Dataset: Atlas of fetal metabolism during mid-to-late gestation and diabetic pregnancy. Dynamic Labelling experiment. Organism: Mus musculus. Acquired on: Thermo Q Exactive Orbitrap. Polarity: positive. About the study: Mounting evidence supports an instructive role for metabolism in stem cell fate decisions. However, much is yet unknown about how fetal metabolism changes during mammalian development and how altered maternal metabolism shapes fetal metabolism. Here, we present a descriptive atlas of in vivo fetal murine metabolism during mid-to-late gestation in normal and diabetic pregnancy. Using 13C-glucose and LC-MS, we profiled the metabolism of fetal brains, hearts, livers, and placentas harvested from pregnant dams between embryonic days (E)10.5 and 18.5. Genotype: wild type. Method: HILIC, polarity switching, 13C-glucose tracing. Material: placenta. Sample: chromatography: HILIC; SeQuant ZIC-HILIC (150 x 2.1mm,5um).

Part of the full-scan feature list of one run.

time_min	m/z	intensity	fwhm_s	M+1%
2.93	255.131	2.7e4	23	-
2.93	318.278	2.4e4	16	-
2.93	281.149	2.2e4	19	-
2.93	188.037	1.9e4	29	-
2.93	174.076	1.9e4	122	-
2.93	176.037	1.7e4	45	-
2.93	212.033	1.7e4	84	-
2.93	261.120	1.7e4	135	-
2.93	303.144	1.6e4	23	-
2.93	188.091	1.6e4	29	-
2.93	228.029	1.2e4	26	-
2.93	187.096	1.2e4	39	-
2.93	300.180	1.2e4	29	-
2.93	254.117	1.1e4	13	-
2.93	328.320	1.0e4	23	-
2.93	391.959	1.0e4	122	-
2.93	270.133	8.7e3	26	-
2.93	144.993	8.3e3	48	-
2.93	538.011	7.9e3	42	-
2.93	300.927	7.4e3	71	-
2.93	172.110	7.1e3	26	-
2.93	216.122	7.1e3	23	-
2.99	146.027	6.2e4	23	-
2.99	253.118	3.0e4	19	-
2.99	234.133	2.6e4	32	-
2.99	212.108	2.1e4	61	-
2.99	221.095	1.8e4	26	-
2.99	286.310	1.8e4	26	-
2.99	233.092	1.5e4	23	-
2.99	85.028	1.3e4	55	-
2.99	80.021	1.2e4	139	-
2.99	290.195	1.1e4	29	-
2.99	140.082	9.1e3	16	-
2.99	464.304	8.5e3	16	-
2.99	143.039	7.7e3	64	-
2.99	100.040	7.6e3	42	-
2.99	165.091	5.3e3	19	-
3.04	121.040	1.1e5	19	-
3.04	244.154	8.7e4	29	13
3.04	266.138	8.2e4	26	16
